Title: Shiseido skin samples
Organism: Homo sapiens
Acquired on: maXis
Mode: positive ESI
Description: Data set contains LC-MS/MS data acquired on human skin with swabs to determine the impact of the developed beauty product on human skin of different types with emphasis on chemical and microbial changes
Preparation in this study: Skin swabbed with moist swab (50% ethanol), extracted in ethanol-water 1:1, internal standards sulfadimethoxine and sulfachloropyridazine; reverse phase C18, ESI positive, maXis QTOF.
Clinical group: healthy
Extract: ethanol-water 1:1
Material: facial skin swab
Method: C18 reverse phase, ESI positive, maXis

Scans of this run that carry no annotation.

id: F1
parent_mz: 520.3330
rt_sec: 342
moz: [520.3383,184.0711,507.4950,104.1052,498.4922,507.9888,124.9987,489.9853,186.9847,502.3242,420.7916,447.9763,393.7088,133.0829,102.0663,508.0970,188.1269,486.4834,511.2827,263.2108,331.1387,518.3054]
RelativeIntensity: [100.0,50.2,19.0,14.0,9.0,7.8,6.8,4.7,4.3,4.3,4.3,4.0,3.9,3.7,3.7,3.6,3.6,3.6,3.5,3.4,3.4,3.4]

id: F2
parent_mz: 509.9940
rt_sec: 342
moz: [507.4946,507.9908,265.1409,357.1383,494.0052,194.1254,193.1344,498.4850,147.1005,500.2303,350.1462,507.3262,395.4850,369.2299,484.1185,481.9517,498.9825,203.1267,281.1769,476.9097,321.9385,321.2201]
RelativeIntensity: [100.0,51.0,39.7,35.4,35.4,35.1,33.4,33.1,32.8,31.1,30.5,30.5,28.8,28.1,28.1,26.5,26.5,25.2,24.8,23.8,23.5,21.5]

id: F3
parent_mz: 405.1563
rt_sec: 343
moz: [405.1614,387.1549,369.1509,277.0034,351.1296,168.0551,258.9958,367.1489,222.9737,173.0864,389.1485,372.8430,299.9940,367.1700,370.1413,160.9963,240.9789,327.2122,342.2059,392.7072,349.1406,309.0019]
RelativeIntensity: [100.0,24.3,13.0,10.6,9.9,6.9,6.4,6.4,6.1,5.6,5.2,5.1,5.0,4.6,4.6,4.5,4.5,4.1,3.9,3.9,3.8,3.8]

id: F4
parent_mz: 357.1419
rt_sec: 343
moz: [357.1451,355.1484,142.9359,276.1987,85.1016,253.9122,99.0407,338.0307,164.9819,332.2049,263.9898,322.2808,355.2891,304.2314,355.2215,229.1123,311.1736,339.3041,310.7848]
RelativeIntensity: [100.0,45.3,20.4,9.9,9.8,8.5,7.9,7.0,6.7,6.5,6.4,6.1,6.1,5.6,5.3,5.2,4.6,2.4,1.9]

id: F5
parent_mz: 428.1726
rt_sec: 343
moz: [405.1592,428.1778,423.1688,406.1770,261.1681,369.1399,407.1456,277.0074,366.6689,410.2829,341.2046,312.1196,425.1914,330.1620,417.0071,389.6898,316.8923,351.1301,401.1142,145.0707,425.9851,411.1548]
RelativeIntensity: [100.0,77.1,57.9,48.0,27.8,26.7,19.7,14.7,13.9,13.3,12.8,12.7,12.5,12.2,12.2,12.1,12.0,11.8,11.6,11.1,11.1,11.0]

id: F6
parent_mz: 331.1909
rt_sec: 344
moz: [331.1940,253.2148,313.1788,159.0100,314.1819,177.0347,253.2484,297.2400,97.0974,105.0689,323.0458,108.0442,329.2831,107.0479,314.2771,202.1216,209.1150,315.2362,248.9446,314.3553,329.1900,185.1372]
RelativeIntensity: [100.0,62.5,24.5,11.1,10.5,9.4,8.5,8.5,8.3,8.3,7.8,6.9,6.5,6.2,6.2,6.1,5.8,5.8,5.7,5.2,5.1,5.0]

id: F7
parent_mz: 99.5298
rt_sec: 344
moz: [88.0224,97.0303,79.0160,88.0827,89.0348]
RelativeIntensity: [100.0,50.4,28.1,11.5,10.3]

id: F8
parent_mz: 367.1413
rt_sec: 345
moz: [367.1435,287.1879,269.1776,305.2027,261.1746,259.1555,243.1618,323.2060,303.2030,223.1375,279.1818,261.9771,270.2016,227.0575,263.1709,216.9733,362.8823,124.9978,309.1979,99.1182,307.1943,303.1776]
RelativeIntensity: [100.0,87.6,44.3,44.1,28.6,26.8,22.3,15.9,12.9,12.1,11.4,9.7,9.5,9.4,9.4,9.3,9.3,9.1,9.0,8.5,8.3,8.0]

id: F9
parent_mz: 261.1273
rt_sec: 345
moz: [261.1280,252.8925,220.8703,256.9601,237.1289]
RelativeIntensity: [100.0,8.2,6.4,6.1,3.1]

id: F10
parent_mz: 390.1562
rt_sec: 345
moz: [385.1560,386.1585,367.1492,287.1865,368.1576,245.1473,127.1509,269.1817,305.2010,387.0157,241.1533,298.2965,349.2608,386.6870,327.0644,368.0173,376.8800,191.1286,386.0477,328.1964,303.1750,369.0020]
RelativeIntensity: [100.0,47.2,45.8,31.3,20.0,19.0,18.2,17.4,17.2,15.9,14.2,13.4,13.4,13.4,13.2,12.9,12.6,12.0,11.4,11.3,11.1,11.1]

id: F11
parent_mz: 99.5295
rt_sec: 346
moz: [88.0235,97.0274,88.1245,97.0058]
RelativeIntensity: [100.0,67.9,48.3,40.2]

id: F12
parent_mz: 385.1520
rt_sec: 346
moz: [385.1562,367.1445,287.1886,305.2001,368.1464,349.1373,261.1755,243.1626,269.1754,279.1811,223.1344,369.1449,225.1526,241.1484,350.1407,323.2113,288.1953,289.2111,306.2004,270.1747,262.1729,285.1588]
RelativeIntensity: [100.0,97.8,48.5,22.0,20.3,19.7,17.3,13.5,12.6,11.8,10.9,9.1,8.4,7.8,6.6,6.3,6.2,5.4,4.9,4.4,4.1,4.0]

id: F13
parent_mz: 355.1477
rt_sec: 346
moz: [355.1491,136.9224,142.9319,282.2824,353.2603,282.8887,190.9503,211.0916,189.1643,144.9346,335.1685,194.9095,239.2274,279.1194,226.1086,353.3625,331.1917,149.0227]
RelativeIntensity: [100.0,11.3,6.9,6.8,5.4,5.3,5.0,5.0,4.9,4.3,4.3,4.2,3.7,3.6,3.4,3.4,3.3,2.7]

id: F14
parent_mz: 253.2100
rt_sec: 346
moz: [253.2133,236.2067,95.0892,200.9307,217.1888,192.8616,210.8808,193.1777,155.1036,123.1121,236.9464,219.2083,241.0709]
RelativeIntensity: [100.0,43.6,27.3,27.3,23.6,22.5,21.9,19.7,17.7,17.1,16.5,16.2,15.7]

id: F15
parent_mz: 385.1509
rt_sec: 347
moz: [367.1454,385.1551,287.1898,349.1347,243.1620,368.1514,241.1471,261.1703,369.1428,305.1968,296.2930,279.1800,269.1758,225.1471,223.1334,259.1565,262.1750,277.1667,270.1784,288.1924,226.1574,365.2504]
RelativeIntensity: [100.0,82.1,26.0,19.4,13.4,11.5,10.2,9.7,8.3,7.9,7.4,6.8,6.7,6.0,5.2,5.2,4.8,4.4,3.2,2.9,2.8,2.8]

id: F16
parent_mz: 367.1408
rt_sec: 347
moz: [261.1722,287.1909,305.1972,288.1911,259.1555,269.1764,225.1503,241.1465,243.1614,349.1313,262.1764,279.1788,224.1345,109.0988,306.2003,116.9868,289.2072,189.1597,219.1672,154.9312,285.1611,164.9477]
RelativeIntensity: [100.0,80.1,64.5,52.7,51.8,45.9,38.2,31.8,31.4,31.2,27.9,25.8,16.2,16.1,15.6,14.7,13.6,13.5,13.3,13.0,12.7,12.3]

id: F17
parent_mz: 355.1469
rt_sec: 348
moz: [355.1518,142.9379,275.1809,353.2375,293.2162,315.1824,103.0705,353.1773,287.1459,331.1293,331.1743,313.1743,331.3007,291.2650,329.1882,277.1928,300.8815,353.3141,350.3688]
RelativeIntensity: [100.0,9.3,5.5,4.3,3.7,3.3,3.3,2.8,2.6,2.6,2.6,2.4,2.4,2.4,2.3,2.2,2.0,2.0,1.3]

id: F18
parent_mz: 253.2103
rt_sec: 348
moz: [253.2109,217.1932,123.1203,166.9263,111.1139,219.2191,235.2067,208.0192,234.9423,95.0807,141.0863,228.9777,198.9238,149.1304,183.1175,227.2032]
RelativeIntensity: [100.0,37.2,35.2,34.3,32.6,32.3,29.9,29.7,28.5,23.3,21.5,19.2,18.0,15.4,14.2,11.3]

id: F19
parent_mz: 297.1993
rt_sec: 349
moz: [209.1589,178.9973,160.9443,295.2285]
RelativeIntensity: [100.0,86.6,78.3,46.4]

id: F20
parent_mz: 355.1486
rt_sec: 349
moz: [339.0164,333.3977,332.3136,353.1648,331.1908,353.2885,142.9429,331.2164,327.0162,353.2613,91.0516,154.9316,288.9262,335.1658,333.2061,314.1863,340.2402,353.2218,339.2237,268.0180,233.2279]
RelativeIntensity: [100.0,99.2,90.5,87.9,75.8,71.5,70.7,64.7,61.2,58.6,56.9,56.9,53.4,53.4,52.6,49.1,43.1,40.5,37.9,22.4,15.5]

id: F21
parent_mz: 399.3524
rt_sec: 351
moz: [296.2939,297.2964,298.3020,397.2611,320.0048,383.2882,391.2191,304.1558]
RelativeIntensity: [100.0,33.4,2.4,2.3,1.2,1.1,1.1,1.0]

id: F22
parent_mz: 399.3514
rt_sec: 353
moz: [296.2946,297.2982,399.3509,191.0953,389.1661,275.8471,360.8834,397.2560,157.1879,96.0933,338.0223,386.1765,397.1889,383.1472,359.8580,102.0581,306.1794,316.8534,324.1182,378.1422,388.0148,333.1961]
RelativeIntensity: [100.0,15.3,15.1,4.4,4.4,4.2,3.6,3.6,3.4,3.1,3.0,3.0,2.9,2.8,2.7,2.5,2.3,2.3,2.3,2.3,2.3,2.2]

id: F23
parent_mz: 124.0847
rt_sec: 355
moz: [124.0853,81.5196]
RelativeIntensity: [100.0,32.4]

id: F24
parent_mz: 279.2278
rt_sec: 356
moz: [240.1076,123.1154,268.9482,96.0915,135.0786,195.1446,181.1250,184.1400,95.0854,149.0952,257.1001,238.8828,243.2037,184.0694,261.1163]
RelativeIntensity: [100.0,76.5,71.0,54.4,54.4,47.6,46.9,46.2,39.3,39.3,37.2,34.5,34.5,33.8,33.1]

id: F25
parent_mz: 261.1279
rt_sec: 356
moz: [184.0981,243.1345]
RelativeIntensity: [100.0,53.6]

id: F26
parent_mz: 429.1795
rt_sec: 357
moz: [411.1700,243.1598,261.1720,225.1525,331.2173,393.1661,287.1926,412.1705,411.3715,279.1837,413.1673,411.2673,323.2035,305.2012,414.7437,347.1921,379.1695,339.1873,321.6935,427.1306,332.2139,306.1962]
RelativeIntensity: [100.0,35.7,31.0,29.2,27.1,25.5,18.5,14.4,10.5,10.1,9.7,9.1,8.3,7.0,6.8,6.7,6.7,6.6,6.5,6.5,6.3,6.2]

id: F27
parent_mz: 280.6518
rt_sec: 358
moz: [259.1229,184.0701,240.1044,241.0973,210.0908,176.1516,162.9958,278.2089,204.9235,95.0819,243.0472,270.0716,244.0233,279.0809]
RelativeIntensity: [100.0,74.1,62.5,50.9,50.0,46.4,37.9,37.9,35.7,33.5,32.2,31.7,12.5,4.9]

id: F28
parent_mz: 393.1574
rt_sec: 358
moz: [287.1831,241.1453,377.2058,331.2093,149.0228,261.1768,349.2281,297.2316,352.1476,278.1652,372.0133,381.0047,332.2202,273.1770,134.0250,245.0792,235.1478,305.1978,243.1600,259.1631,297.2705,313.2019]
RelativeIntensity: [100.0,73.0,64.5,61.7,56.4,51.6,51.2,48.0,48.0,46.4,45.6,45.6,44.8,43.9,41.9,38.7,37.1,37.1,35.1,35.1,34.7,32.7]

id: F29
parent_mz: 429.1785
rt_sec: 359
moz: [411.1714,331.2129,393.1617,429.1801,324.3159,323.3139,412.1723,243.1595,413.1693,313.2047,427.3843,287.1791,347.1789,322.3132,332.2115,426.3751,259.1592,427.1401,411.2666,411.2297,279.1877,261.1758]
RelativeIntensity: [100.0,29.2,28.2,25.6,23.3,20.4,18.0,13.6,11.2,10.6,9.5,6.7,6.4,6.4,6.3,6.1,6.0,5.6,5.3,5.2,5.2,4.6]

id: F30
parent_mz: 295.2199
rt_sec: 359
moz: [295.2241,254.9098,213.1138,141.1262,149.0170,293.2064,149.0385]
RelativeIntensity: [100.0,35.9,30.2,23.3,15.5,14.7,4.9]

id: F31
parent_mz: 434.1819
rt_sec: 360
moz: [411.1727,243.1585,429.1876,349.2271,419.1794,412.1700,430.1857,269.1812,413.1640,365.1433,393.1542,332.1652,167.0694,349.1909,331.2126,419.2313,412.9944,401.1752,313.1979,408.1833,261.1669,279.1819]
RelativeIntensity: [100.0,46.1,31.9,31.1,29.4,20.1,18.4,16.5,14.9,14.3,14.0,13.5,13.0,12.6,11.7,11.7,11.0,10.2,10.1,10.0,9.9,9.9]

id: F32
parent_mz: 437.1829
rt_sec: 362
moz: [437.1852,419.1776,331.2154,261.1724,375.2409,243.1589,357.2336,341.2620,376.2519,287.1872,225.1493,259.1569,420.1793,376.8945,288.1868,393.1648,401.1599,365.1456,385.1922,424.4994,429.1948,222.9721]
RelativeIntensity: [100.0,52.0,32.0,27.9,27.1,25.7,21.6,21.1,21.0,13.3,12.0,11.1,10.9,9.9,9.6,8.6,8.6,8.0,7.9,7.5,7.5,7.1]

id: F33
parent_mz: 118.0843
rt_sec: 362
moz: [118.0858,106.5368]
RelativeIntensity: [100.0,17.6]

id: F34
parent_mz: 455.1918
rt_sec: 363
moz: [437.1877,438.1843,375.2412,373.2059,287.1850,243.1555,225.1587,357.2287,270.1855,223.1362,332.2191,191.1288,269.1805,162.9889,376.2462,437.3382,259.1589,305.1837,358.2401,449.1894,177.1153,262.1701]
RelativeIntensity: [100.0,21.6,18.9,14.8,13.4,8.7,8.5,6.3,6.2,5.7,5.3,4.7,4.6,3.9,3.8,3.8,3.6,3.6,3.6,3.6,3.5,3.5]

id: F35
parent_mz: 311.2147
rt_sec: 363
moz: [311.2189,175.1137,243.1649,296.4930]
RelativeIntensity: [100.0,11.8,7.7,6.0]

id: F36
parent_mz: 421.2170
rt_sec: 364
moz: [341.2652,342.2690,421.2232,419.1786,383.1558,401.1657,343.2633,372.2063,240.9808,240.1100]
RelativeIntensity: [100.0,13.4,10.0,8.2,2.6,2.4,1.1,1.1,1.1,1.1]

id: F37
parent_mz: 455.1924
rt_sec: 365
moz: [437.1898,455.1982,375.2412,439.1818,331.2082,373.2037,243.1649,305.1986,225.1503,279.1868,357.2275,438.1927,261.1665,332.2198,412.1695,223.1344,390.8638,437.2516,145.1227,453.1666,437.4072,266.9540]
RelativeIntensity: [100.0,80.8,35.8,16.3,15.4,15.1,12.3,11.6,10.6,9.3,8.9,8.6,8.1,7.4,6.1,5.9,5.4,5.2,5.0,5.0,4.4,4.0]

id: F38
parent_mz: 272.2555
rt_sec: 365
moz: [272.2551,270.3109,256.2057,95.0854,207.2086,211.2040,256.2711,213.1283,248.9141,237.2198,167.9560,235.1932,167.1393,237.7734,258.9952]
RelativeIntensity: [100.0,64.1,55.7,32.8,27.8,27.8,25.8,23.8,22.9,21.2,8.1,8.1,7.8,4.3,3.8]

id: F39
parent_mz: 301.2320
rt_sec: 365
moz: [191.1770,283.2249,301.2352,209.1856,192.1833,135.1264,167.1460,93.0691,261.1176,97.0983,137.0569,239.2365,118.0832,125.1347,95.0874,137.1348,258.1658,279.0908,123.1168,266.0618,257.1464,283.1729]
RelativeIntensity: [100.0,81.2,78.8,47.9,42.5,28.6,26.7,22.5,21.5,20.5,20.0,20.0,19.8,19.0,18.5,18.0,18.0,18.0,17.8,17.8,17.3,16.8]

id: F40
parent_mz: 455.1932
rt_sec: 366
moz: [437.1846,455.1966,261.1693,375.2453,331.2104,243.1580,357.2311,376.2359,438.1875,439.1745,225.1589,373.1925,287.1909,437.4682,453.1490,375.3431,440.1602,273.1692,305.1962,244.1669,355.2284,270.1789]
RelativeIntensity: [100.0,47.3,21.8,20.4,18.7,16.6,13.8,10.1,9.0,8.6,7.3,6.8,6.5,6.1,5.8,5.4,4.6,4.5,4.5,4.4,4.4,4.3]

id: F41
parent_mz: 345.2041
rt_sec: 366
moz: [327.1980,227.0792,185.0268,209.0767,144.0942,343.6957,105.0693,285.1020,325.0464,159.0146,161.1319,164.0793,286.1214,328.1999,329.2017,343.2735]
RelativeIntensity: [100.0,22.8,22.1,17.4,16.1,15.6,15.1,15.1,13.5,12.5,12.5,12.5,10.2,9.4,8.3,6.6]

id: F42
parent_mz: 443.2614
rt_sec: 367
moz: [363.3098,364.3128,419.1765,195.1237,133.0846,441.1765,383.1558,437.1875,365.1417,123.0453,421.1691,401.1600,89.0600,295.0167,402.1663,177.1084,421.9813,265.0224,377.3764,420.1782,208.9584,169.0751]
RelativeIntensity: [100.0,18.9,15.1,10.7,9.4,7.7,7.1,6.2,5.9,4.3,4.1,3.6,3.0,3.0,3.0,2.7,2.6,2.6,2.5,2.5,2.3,2.3]

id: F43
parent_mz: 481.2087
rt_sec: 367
moz: [481.2124,243.1629,419.2697,287.1859,261.1721,401.2509,375.2468,241.1441,225.1570,259.1548,331.2181,262.1786,376.2466,277.1677,211.0633,357.2362,349.2206,251.0800,458.2283,399.2449,269.1773,190.9985]
RelativeIntensity: [100.0,20.5,14.2,12.6,11.8,10.9,9.8,7.4,6.4,5.2,5.1,4.9,4.5,4.0,3.8,3.8,3.3,3.0,3.0,3.0,2.9,2.9]

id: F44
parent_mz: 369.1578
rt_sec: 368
moz: [208.9620,190.9495,327.1926,366.8786,353.9111,279.1000,302.2363,351.1693,100.0758,353.1567,136.9289,345.2062,165.1226,228.1233,256.8727,367.2389,117.0717,271.0990,330.8344,367.1968,175.1404,334.1446]
RelativeIntensity: [100.0,89.2,64.2,47.1,46.7,45.8,45.8,44.6,42.9,42.1,37.5,37.5,35.8,31.7,31.7,30.4,30.0,29.6,28.8,28.3,26.7,26.7]

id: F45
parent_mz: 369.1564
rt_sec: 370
moz: [369.1604,190.9527,172.9363,208.9672,351.1506,345.2025,270.1854,215.0317,154.9315,268.2575,272.8233,367.1915,367.3075,174.9841,235.9101,246.9055,347.2032,177.1205,135.1152,261.1269,276.2304,352.3767]
RelativeIntensity: [100.0,76.0,25.3,20.7,17.8,16.2,12.4,11.4,11.3,9.4,8.6,8.6,8.0,7.8,7.8,7.8,7.7,7.3,7.1,7.1,6.9,6.7]

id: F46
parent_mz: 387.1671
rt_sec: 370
moz: [369.1602,190.9520,385.2957,370.1691,136.9186,371.1589,351.1580,154.9367,213.9686,334.1431,289.2037,342.1193,343.1832,271.1946,320.1629,113.1359,174.9404,85.0976,333.1424,372.1488,259.0539,173.1324]
RelativeIntensity: [100.0,33.0,20.9,13.6,13.5,13.5,10.5,9.5,8.9,8.6,7.1,6.3,6.3,6.1,6.1,5.8,5.8,5.8,5.5,4.8,4.6,4.4]

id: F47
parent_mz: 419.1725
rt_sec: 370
moz: [419.1770,401.1581,383.1720,388.9271,416.0150,319.0565,89.0569,229.0250,258.9906,384.1513,306.0830,322.3928,176.0640,329.0564,154.9305,361.8608,263.0770,293.1885,390.8856,366.1482,248.9465,376.9550]
RelativeIntensity: [100.0,18.6,11.9,8.1,7.7,7.3,7.2,7.1,6.6,6.3,6.2,6.2,6.2,6.0,5.9,5.8,5.7,5.7,5.5,5.4,5.3,4.9]

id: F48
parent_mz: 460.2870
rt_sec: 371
moz: [363.3083,442.1948,419.1824,458.1656,365.1575,97.1023,444.2311,205.0928,280.1490,170.1146,143.1025,222.9822,401.1642,449.9481,277.0164,393.2049,458.2765,409.1111,420.4745,441.0432,437.1792,159.0379]
RelativeIntensity: [100.0,29.4,27.6,26.6,23.5,22.5,21.2,20.9,20.9,20.7,19.4,19.0,19.0,18.4,18.1,17.9,17.7,17.5,17.5,17.5,16.6,16.4]

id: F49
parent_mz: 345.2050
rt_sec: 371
moz: [345.2043,171.0112,290.8939,177.1135,226.2178,323.6836,327.2027,326.3148,91.0636,309.2924,287.1465,327.2760,343.3013,328.2166,235.9089,329.1886]
RelativeIntensity: [100.0,22.9,21.7,20.8,18.1,17.7,17.4,16.1,15.8,14.0,13.4,12.0,11.5,5.9,4.8,3.4]

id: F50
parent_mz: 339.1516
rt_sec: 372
moz: [339.1560,142.9342,174.0882,237.8596,196.0867,190.9574,310.8287,129.0616,221.1510,238.1698,308.9015,319.3482,201.1324,148.0738,337.2013,229.1930,281.1387,337.0975,269.1031]
RelativeIntensity: [100.0,14.3,12.7,10.9,10.5,9.1,8.2,8.0,7.9,7.2,6.5,6.5,6.4,6.2,6.0,5.1,5.0,4.9,4.5]

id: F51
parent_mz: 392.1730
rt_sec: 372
moz: [369.1618,387.1703,344.8774,370.1711,101.0595,172.9428,208.9676,251.0764,362.3582,114.1363,227.2015,373.7079,136.9199,371.1984,388.1387,354.1471,373.1687,392.1680,287.1871,372.1565,289.2006,308.9075]
RelativeIntensity: [100.0,85.3,57.0,44.8,29.8,29.8,29.0,28.5,27.7,25.4,25.1,23.8,22.0,21.2,21.0,20.2,20.2,20.2,19.7,19.7,19.2,19.2]

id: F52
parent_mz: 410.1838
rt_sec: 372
moz: [369.1584,387.1669,190.9515,229.9443,169.9858,149.0202,370.1570,388.1633,136.9168,405.1848,410.1889,271.1909,208.9559,369.2117,181.0377,325.2281,180.1055,351.1454,172.9415,246.1525,392.1682,393.1754]
RelativeIntensity: [100.0,87.3,44.5,36.8,36.6,35.1,32.8,31.1,26.6,26.6,26.6,24.9,21.6,18.4,17.4,17.4,16.4,15.7,15.4,15.4,15.4,13.7]

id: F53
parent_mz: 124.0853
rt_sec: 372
moz: [124.0878,115.0350]
RelativeIntensity: [100.0,30.0]

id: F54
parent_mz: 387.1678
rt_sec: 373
moz: [369.1642,351.1554,370.1595,333.1455,230.9274,172.9434,129.0688,227.1263,359.8672,190.9514,289.2061,384.3771,289.1753,338.9821,371.1621,229.1043,362.8902,371.2047,316.8475,227.1972,253.1737,89.0663]
RelativeIntensity: [100.0,16.3,13.0,9.1,8.2,7.9,7.8,7.8,7.7,7.6,7.3,7.3,7.1,6.9,6.6,6.3,6.1,5.9,5.8,5.7,5.7,5.6]

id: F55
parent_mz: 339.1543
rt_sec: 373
moz: [339.1530,142.9374,337.0950,196.0845,257.1790,337.3292,234.1522,225.1108,142.9656,151.0736,328.6876,269.0716,337.2401,317.1659]
RelativeIntensity: [100.0,26.1,18.9,11.1,10.2,9.8,9.6,9.5,9.4,9.0,7.3,7.0,6.6,3.5]

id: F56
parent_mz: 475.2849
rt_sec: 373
moz: [227.1996,475.2891,221.1373,233.0673,166.0702,245.0759,365.1702,333.2572,472.2909,294.0769,315.1573,133.1060,309.2787,419.1746,151.0956,437.3133,354.0786,323.2226,459.2664,473.3129,137.1315,228.2061]
RelativeIntensity: [100.0,52.9,34.7,23.2,15.6,15.6,14.5,14.2,13.6,12.1,12.1,12.0,11.5,11.5,11.0,11.0,10.7,10.5,10.5,9.1,8.9,8.9]

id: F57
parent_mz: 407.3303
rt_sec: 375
moz: [133.0855,239.1480,369.1662,339.1562,387.1737,161.0626,388.1695,190.9498,274.8526,138.1404,174.0701,240.1081,167.1070,208.9627,318.6866,227.1957,91.0514,405.1711,183.1788,387.2287,358.1414,401.9518]
RelativeIntensity: [100.0,81.5,78.4,72.9,68.9,52.2,50.0,49.6,47.7,47.3,47.3,47.3,46.8,46.8,46.8,45.9,40.5,40.5,40.1,39.6,38.7,37.8]

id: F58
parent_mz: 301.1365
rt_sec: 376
moz: [301.1361,204.9752,275.1520,299.1805,183.1759,111.1150,192.8755,299.1450,166.9276,97.0788]
RelativeIntensity: [100.0,35.5,34.6,26.4,25.8,22.0,18.2,16.4,15.0,3.2]

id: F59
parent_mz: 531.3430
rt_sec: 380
moz: [531.3498,451.3626,133.0835,516.5049,169.0211,243.1480,452.3596,199.1673,529.2978,507.5019,236.1269,242.2321,359.8623,139.0492,177.1188,235.1778,498.4959,228.2053,488.8058,484.4860,290.0833,451.3133]
RelativeIntensity: [100.0,15.4,4.7,3.1,2.2,2.1,2.1,2.1,2.0,1.9,1.8,1.8,1.7,1.6,1.6,1.6,1.6,1.5,1.5,1.5,1.4,1.4]

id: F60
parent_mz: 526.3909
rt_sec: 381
moz: [133.0864,247.1257,277.1070,323.9260,523.8906,134.0919,159.0345,420.2345,204.0698,421.3467,195.1287,368.8759,374.2213,279.1669,169.0814,292.8984,133.1544,458.8197,227.1910,237.0724,377.2208,509.3533]
RelativeIntensity: [100.0,60.9,60.9,60.4,52.5,49.5,46.0,45.5,44.1,44.1,43.5,43.5,42.1,41.1,40.6,39.6,39.1,39.1,37.6,37.6,37.1,36.6]

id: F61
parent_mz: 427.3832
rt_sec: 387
moz: [324.3251,325.3243,425.1945,380.7465,325.2158,425.2826,261.1821,309.8102,309.2776,377.7298,297.1775,347.2338,339.1768,274.1766,263.0869,291.9639,334.2829,336.8910,223.1315,207.0499,407.2906,348.1787]
RelativeIntensity: [100.0,11.9,2.8,2.7,2.4,2.2,2.1,2.0,1.9,1.9,1.8,1.8,1.7,1.7,1.5,1.5,1.5,1.4,1.4,1.4,1.4,1.3]

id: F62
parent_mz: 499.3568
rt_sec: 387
moz: [499.3596,497.3378,497.2531,497.8205,496.2993,89.0671,109.1050,175.0747,95.0847,179.0769,263.1170,337.1637,85.1035,191.1281,137.1336,205.8066,395.2782,321.1182,269.1220,277.0750,415.3430,497.7589]
RelativeIntensity: [100.0,15.0,3.1,2.9,1.9,1.9,1.7,1.6,1.5,1.5,1.5,1.4,1.3,1.3,1.3,1.3,1.3,1.3,1.2,1.2,1.2,1.2]

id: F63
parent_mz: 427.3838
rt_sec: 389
moz: [324.3254,427.3867,325.3276,385.1812,380.2390,408.4617,86.0970,425.3686,355.3041,398.7345,217.0726,410.9987,407.8647,425.2871,271.2409,392.3479,415.1778,369.8229,308.9785,406.1709,329.8839,350.3997]
RelativeIntensity: [100.0,36.9,23.4,15.0,13.0,12.8,11.3,11.1,10.5,10.5,10.2,9.6,9.4,8.7,8.5,8.0,7.7,7.6,6.9,6.9,6.8,6.0]
